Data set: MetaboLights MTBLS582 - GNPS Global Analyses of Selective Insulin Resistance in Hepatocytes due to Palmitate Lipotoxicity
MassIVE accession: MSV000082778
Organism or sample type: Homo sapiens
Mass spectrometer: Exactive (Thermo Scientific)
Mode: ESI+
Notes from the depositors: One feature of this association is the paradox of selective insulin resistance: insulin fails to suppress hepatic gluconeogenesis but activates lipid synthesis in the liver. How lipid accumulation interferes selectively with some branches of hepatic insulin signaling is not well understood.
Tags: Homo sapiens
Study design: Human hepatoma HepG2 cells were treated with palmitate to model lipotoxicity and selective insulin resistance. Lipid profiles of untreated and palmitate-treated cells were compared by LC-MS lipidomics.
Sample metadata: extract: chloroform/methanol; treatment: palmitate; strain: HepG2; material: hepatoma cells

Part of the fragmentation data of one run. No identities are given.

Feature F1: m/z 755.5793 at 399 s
abundant [30-100%] | 146.981, 365.304, 413.266
less abundant [5-30%] | 86.097, 184.073, 301.140, 550.493, 572.475, 696.470
low abundance [0-5%] | 94.968, 375.249

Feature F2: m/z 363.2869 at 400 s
abundant [30-100%] | 90.977, 363.287
less abundant [5-30%] | 158.964, 321.241
low abundance [0-5%] | 80.949, 89.060, 133.087, 164.921, 226.952

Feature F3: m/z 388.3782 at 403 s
abundant [30-100%] | 89.060, 116.968, 133.086
less abundant [5-30%] | 92.111, 177.112, 195.036, 371.226
low abundance [0-5%] | 80.949, 87.044, 107.071, 121.938, 194.936, 252.896, 256.072

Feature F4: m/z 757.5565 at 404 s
abundant [30-100%] | 184.073
less abundant [5-30%] | 86.097, 185.076
low abundance [0-5%] | 146.982

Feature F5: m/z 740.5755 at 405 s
abundant [30-100%] | 413.266
less abundant [5-30%] | 89.060, 301.141, 313.274, 350.301, 599.501
low abundance [0-5%] | 84.039, 133.086, 153.132, 285.964, 321.978, 341.725, 370.071

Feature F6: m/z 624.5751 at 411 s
abundant [30-100%] | 307.311, 308.292, 309.297, 324.285, 325.291, 326.324, 606.564
less abundant [5-30%] | 89.060, 158.964, 216.923, 226.951, 323.305, 325.325, 341.316, 342.319, 509.784

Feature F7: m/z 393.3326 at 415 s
abundant [30-100%] | 149.023, 150.027, 151.028, 217.018, 393.334
less abundant [5-30%] | 89.060, 133.086, 352.309, 375.303
low abundance [0-5%] | 92.112, 129.987, 151.994, 168.037, 197.020, 199.171

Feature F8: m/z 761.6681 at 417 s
abundant [30-100%] | 184.073
less abundant [5-30%] | 86.097, 185.077
low abundance [0-5%] | 125.000

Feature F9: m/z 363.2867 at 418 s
abundant [30-100%] | 90.977, 363.287
less abundant [5-30%] | 89.060, 158.964, 321.240

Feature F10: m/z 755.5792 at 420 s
abundant [30-100%] | 146.982, 365.301, 413.266
less abundant [5-30%] | 86.097, 184.073, 189.016, 301.141, 550.493, 572.474
low abundance [0-5%] | 75.105, 80.928, 327.886, 385.680, 425.209, 642.513

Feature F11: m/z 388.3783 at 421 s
abundant [30-100%] | 89.060, 116.968, 133.086, 195.036
less abundant [5-30%] | 177.112
low abundance [0-5%] | 87.045, 92.105, 129.054, 144.912, 147.065, 165.963, 265.254, 342.139

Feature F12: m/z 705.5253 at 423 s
abundant [30-100%] | 184.073
less abundant [5-30%] | 86.097, 185.078

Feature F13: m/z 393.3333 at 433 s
abundant [30-100%] | 149.023, 150.027, 151.029, 217.018, 393.336
less abundant [5-30%] | 89.060, 92.111, 167.034, 281.171
low abundance [0-5%] | 133.086, 184.864, 199.169, 324.936

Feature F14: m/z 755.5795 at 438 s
abundant [30-100%] | 86.097, 146.982, 365.303, 413.266, 572.471
less abundant [5-30%] | 184.073, 301.140, 550.492, 571.468, 696.462
low abundance [0-5%] | 142.981, 190.168, 400.121, 727.155

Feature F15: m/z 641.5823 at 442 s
abundant [30-100%] | 301.212, 307.311, 308.295, 323.305, 324.289, 325.320
less abundant [5-30%] | 90.977, 306.280, 341.316, 364.140, 443.015, 486.678, 587.548, 605.564

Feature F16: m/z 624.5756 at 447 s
abundant [30-100%] | 307.311, 308.292, 309.297, 324.290, 325.290
less abundant [5-30%] | 90.977, 216.923, 226.951, 306.279, 307.281, 323.305, 324.310, 325.323, 326.324, 341.317, 342.319, 588.553, 606.565

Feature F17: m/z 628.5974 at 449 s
abundant [30-100%] | 288.922, 308.292, 309.294, 310.299, 311.304, 326.324, 327.327, 355.069, 592.577
less abundant [5-30%] | 90.977, 91.058, 220.934, 223.063, 285.009, 299.061, 307.310, 308.319, 325.321

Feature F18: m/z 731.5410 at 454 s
abundant [30-100%] | 184.073
less abundant [5-30%] | 86.097, 125.000, 185.077

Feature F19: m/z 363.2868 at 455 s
abundant [30-100%] | 90.977, 158.964, 363.287
less abundant [5-30%] | 89.060, 321.241
low abundance [0-5%] | 92.111

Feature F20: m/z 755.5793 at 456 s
abundant [30-100%] | 365.303, 413.266
less abundant [5-30%] | 86.097, 146.982, 184.073, 301.141, 550.492, 572.471
low abundance [0-5%] | 189.016

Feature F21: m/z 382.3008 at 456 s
abundant [30-100%] | 382.300
less abundant [5-30%] | 89.060, 133.086
low abundance [0-5%] | 85.102, 87.045

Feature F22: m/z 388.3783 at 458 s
abundant [30-100%] | 89.060, 116.968, 133.086
less abundant [5-30%] | 129.055, 147.065, 177.112, 195.036, 371.231
low abundance [0-5%] | 92.104, 110.929, 134.978, 242.220, 274.251

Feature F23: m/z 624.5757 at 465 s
abundant [30-100%] | 308.292, 309.297, 323.305, 324.290, 325.287, 325.328
less abundant [5-30%] | 80.948, 90.977, 158.964, 216.922, 226.951, 306.280, 307.281, 307.311, 326.325, 341.316, 342.319, 606.564

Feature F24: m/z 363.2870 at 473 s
abundant [30-100%] | 90.977, 363.287
less abundant [5-30%] | 89.060, 158.964, 321.240
low abundance [0-5%] | 92.105

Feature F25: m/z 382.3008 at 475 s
abundant [30-100%] | 382.300
less abundant [5-30%] | 89.060, 133.086
low abundance [0-5%] | 85.102, 116.071

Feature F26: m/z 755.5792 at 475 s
abundant [30-100%] | 146.982, 365.303, 413.266, 572.471
less abundant [5-30%] | 86.097, 184.073, 301.141, 550.489, 696.446
low abundance [0-5%] | 238.211, 257.171

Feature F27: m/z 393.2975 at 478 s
abundant [30-100%] | 393.296
less abundant [5-30%] | 149.023, 150.027, 151.029, 217.018, 281.173
low abundance [0-5%] | 89.060, 99.859, 169.836, 199.169, 324.936, 388.245, 390.364

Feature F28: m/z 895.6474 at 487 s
abundant [30-100%] | 116.968, 195.036
less abundant [5-30%] | 92.111, 107.148, 318.334, 614.339, 748.210
low abundance [0-5%] | 254.246

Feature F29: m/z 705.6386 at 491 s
abundant [30-100%] | 184.073, 705.638
less abundant [5-30%] | 86.097, 125.000, 185.077

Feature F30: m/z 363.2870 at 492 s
abundant [30-100%] | 90.977, 158.964, 363.287
less abundant [5-30%] | 89.060, 321.240
low abundance [0-5%] | 92.111, 133.086, 149.024, 164.921, 226.952

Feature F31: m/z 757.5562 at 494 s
abundant [30-100%] | 184.073
less abundant [5-30%] | 86.097, 125.000, 185.077
low abundance [0-5%] | 146.982

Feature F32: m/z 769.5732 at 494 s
abundant [30-100%] | 769.574
less abundant [5-30%] | 329.243, 413.266
low abundance [0-5%] | 207.062, 214.174, 282.924, 429.275, 463.324, 473.145, 494.776, 495.064, 523.407, 523.488

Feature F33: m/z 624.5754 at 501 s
abundant [30-100%] | 308.293, 309.298, 324.290, 325.290, 606.568
less abundant [5-30%] | 90.977, 92.105, 158.964, 216.922, 226.951, 307.310, 323.306, 324.316, 325.323, 326.325, 341.315, 342.320, 588.552

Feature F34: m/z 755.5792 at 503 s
abundant [30-100%] | 146.982, 184.073, 365.303, 413.265, 572.470
less abundant [5-30%] | 86.097, 142.855, 185.076, 301.142, 550.492, 626.985, 696.463
low abundance [0-5%] | 148.992

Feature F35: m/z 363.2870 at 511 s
abundant [30-100%] | 90.977, 158.964, 363.287
less abundant [5-30%] | 89.060
low abundance [0-5%] | 226.952

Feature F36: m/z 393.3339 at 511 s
abundant [30-100%] | 149.023, 150.026, 217.018
less abundant [5-30%] | 151.028
low abundance [0-5%] | 89.060, 194.029, 231.733

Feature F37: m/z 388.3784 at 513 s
abundant [30-100%] | 89.060, 116.968, 133.086, 195.036
less abundant [5-30%] | 177.112
low abundance [0-5%] | 194.935, 250.077, 371.228

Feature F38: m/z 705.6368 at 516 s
abundant [30-100%] | 184.073, 705.639
less abundant [5-30%] | 86.097, 185.077

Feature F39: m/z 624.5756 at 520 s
abundant [30-100%] | 307.311, 308.293, 309.298, 323.305, 324.284, 325.289, 325.328, 606.565
less abundant [5-30%] | 80.949, 90.978, 158.965, 216.923, 226.952, 307.280, 326.325, 341.317, 342.320, 588.563

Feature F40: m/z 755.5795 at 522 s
abundant [30-100%] | 86.097, 146.981, 184.073, 365.302, 413.266, 572.471
less abundant [5-30%] | 147.986, 301.142, 550.488, 583.123, 648.165, 696.465
low abundance [0-5%] | 87.100, 95.086, 211.889, 280.272, 391.888, 414.754

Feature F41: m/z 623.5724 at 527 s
abundant [30-100%] | 307.311, 308.295, 323.305, 324.290
less abundant [5-30%] | 306.280, 325.321, 341.316, 587.548, 605.561

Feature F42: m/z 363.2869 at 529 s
abundant [30-100%] | 90.977, 158.964, 363.287
less abundant [5-30%] | 321.241
low abundance [0-5%] | 89.060

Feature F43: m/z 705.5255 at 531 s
abundant [30-100%] | 184.073
less abundant [5-30%] | 86.097, 125.000, 185.077

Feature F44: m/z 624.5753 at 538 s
abundant [30-100%] | 308.293, 309.298, 324.290, 325.290
less abundant [5-30%] | 80.949, 90.977, 158.964, 216.923, 226.952, 307.311, 323.306, 324.316, 325.323, 326.323, 341.316, 342.319, 606.563
low abundance [0-5%] | 518.827

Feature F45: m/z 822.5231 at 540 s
abundant [30-100%] | 146.982, 571.470, 695.462, 754.535
less abundant [5-30%] | 86.097, 92.111, 270.860, 549.486
low abundance [0-5%] | 90.977, 114.001

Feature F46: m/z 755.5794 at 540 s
abundant [30-100%] | 146.982, 413.266, 572.473
less abundant [5-30%] | 86.097, 184.073, 365.301, 550.492, 571.470, 696.461
low abundance [0-5%] | 87.100, 95.086, 96.947, 292.757, 676.992

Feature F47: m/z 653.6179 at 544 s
abundant [30-100%] | 307.311, 308.294, 325.321, 335.342, 336.326
less abundant [5-30%] | 92.111, 353.353, 617.596
low abundance [0-5%] | 105.959, 107.049, 546.638

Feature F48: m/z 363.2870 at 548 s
abundant [30-100%] | 90.977, 158.964, 363.287
less abundant [5-30%] | 89.060, 321.241

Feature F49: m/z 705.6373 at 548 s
abundant [30-100%] | 184.073, 705.638
less abundant [5-30%] | 86.097, 125.000, 185.077

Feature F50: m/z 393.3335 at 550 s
abundant [30-100%] | 149.023, 150.027, 217.018
less abundant [5-30%] | 89.060, 133.086, 151.028
low abundance [0-5%] | 75.059, 76.095, 125.987, 223.211, 241.122, 267.027

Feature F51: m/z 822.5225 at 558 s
abundant [30-100%] | 146.982, 549.484, 571.468, 695.461, 754.536
less abundant [5-30%] | 86.097, 92.105, 184.073, 288.921, 588.151
low abundance [0-5%] | 87.118, 93.945, 192.193, 244.252, 746.161

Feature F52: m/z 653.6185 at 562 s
abundant [30-100%] | 307.311, 308.294, 325.320, 336.326, 353.353, 617.594
less abundant [5-30%] | 335.342
low abundance [0-5%] | 609.839

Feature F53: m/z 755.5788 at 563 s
abundant [30-100%] | 86.097, 146.982, 413.265, 572.472
less abundant [5-30%] | 184.073, 301.140, 365.303, 550.492, 696.453
low abundance [0-5%] | 147.986, 185.077, 315.994, 549.485

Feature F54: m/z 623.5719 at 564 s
abundant [30-100%] | 307.310, 308.294, 323.305, 324.289, 325.321
less abundant [5-30%] | 305.295, 306.278, 341.316, 587.549, 605.560

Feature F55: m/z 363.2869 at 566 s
abundant [30-100%] | 90.977, 158.964, 363.287
less abundant [5-30%] | 89.060, 321.240

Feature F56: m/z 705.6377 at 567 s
abundant [30-100%] | 184.073, 705.638
less abundant [5-30%] | 86.097, 185.077
low abundance [0-5%] | 89.060, 125.000

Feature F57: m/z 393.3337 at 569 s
abundant [30-100%] | 149.023, 150.027, 217.018
less abundant [5-30%] | 89.060, 151.028
low abundance [0-5%] | 85.102, 174.010, 199.169, 324.936, 373.288

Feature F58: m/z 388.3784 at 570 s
abundant [30-100%] | 89.060, 116.968, 133.086
less abundant [5-30%] | 177.112, 195.036
low abundance [0-5%] | 87.045, 194.935

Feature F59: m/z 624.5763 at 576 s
abundant [30-100%] | 307.310, 308.292, 309.298, 323.306, 325.290, 326.324, 606.564
less abundant [5-30%] | 158.964, 211.134, 216.922, 226.951, 306.274, 324.287, 324.315, 325.322, 341.315, 342.319, 437.356

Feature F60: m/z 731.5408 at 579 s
abundant [30-100%] | 184.073
less abundant [5-30%] | 86.097, 125.000, 185.077

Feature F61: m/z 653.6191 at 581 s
abundant [30-100%] | 307.310, 308.294, 325.322, 336.326, 353.352, 617.598
less abundant [5-30%] | 308.259, 335.342
low abundance [0-5%] | 89.060, 480.122

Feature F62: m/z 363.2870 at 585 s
abundant [30-100%] | 90.977, 158.964, 363.286
less abundant [5-30%] | 89.060, 321.240
low abundance [0-5%] | 226.951

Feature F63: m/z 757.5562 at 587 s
abundant [30-100%] | 184.073
less abundant [5-30%] | 86.097, 146.982, 185.077

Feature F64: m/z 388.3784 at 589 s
abundant [30-100%] | 89.060, 116.968, 133.086
less abundant [5-30%] | 177.112, 195.036
low abundance [0-5%] | 197.249, 371.225

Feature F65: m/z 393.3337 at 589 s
abundant [30-100%] | 149.023, 150.027, 217.018
less abundant [5-30%] | 89.060, 151.028, 393.339
low abundance [0-5%] | 324.936

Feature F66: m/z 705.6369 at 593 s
abundant [30-100%] | 184.073, 705.639
less abundant [5-30%] | 86.097, 125.000, 185.077

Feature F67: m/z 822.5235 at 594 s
abundant [30-100%] | 86.097, 146.982, 571.469, 695.463, 754.532
less abundant [5-30%] | 184.072, 549.487
low abundance [0-5%] | 95.086, 154.026, 160.187, 163.206, 250.135, 440.034, 513.702, 759.620

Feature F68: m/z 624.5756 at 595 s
abundant [30-100%] | 226.951, 307.311, 308.292, 309.298, 323.305, 324.288, 325.289
less abundant [5-30%] | 80.948, 90.977, 158.964, 216.923, 307.280, 324.312, 325.323, 326.325, 342.319, 588.552, 606.567

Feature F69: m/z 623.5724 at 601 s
abundant [30-100%] | 307.310, 308.294, 323.305, 324.290, 325.322
less abundant [5-30%] | 305.294, 306.279, 341.316, 587.547, 605.564

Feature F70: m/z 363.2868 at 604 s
abundant [30-100%] | 90.977, 158.964, 363.287
less abundant [5-30%] | 89.060, 321.239
low abundance [0-5%] | 226.952

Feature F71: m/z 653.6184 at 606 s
abundant [30-100%] | 308.294, 335.342, 336.325, 353.352
less abundant [5-30%] | 307.311, 325.321, 617.596
low abundance [0-5%] | 89.060, 306.901, 343.205, 531.586, 586.548, 593.028

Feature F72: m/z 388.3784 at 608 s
abundant [30-100%] | 89.060, 116.968, 133.086
less abundant [5-30%] | 177.112, 195.036, 371.230
low abundance [0-5%] | 92.105, 111.059, 122.026, 155.979, 180.867, 206.851, 217.118, 379.027

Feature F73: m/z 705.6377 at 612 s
abundant [30-100%] | 184.073, 705.639
less abundant [5-30%] | 86.097, 185.077
low abundance [0-5%] | 125.000

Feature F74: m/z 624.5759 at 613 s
abundant [30-100%] | 216.923, 307.311, 308.291, 309.297, 323.305, 324.289, 325.290, 606.560
less abundant [5-30%] | 80.948, 90.977, 158.964, 226.951, 324.314, 325.323, 326.323, 341.316, 342.317, 588.559
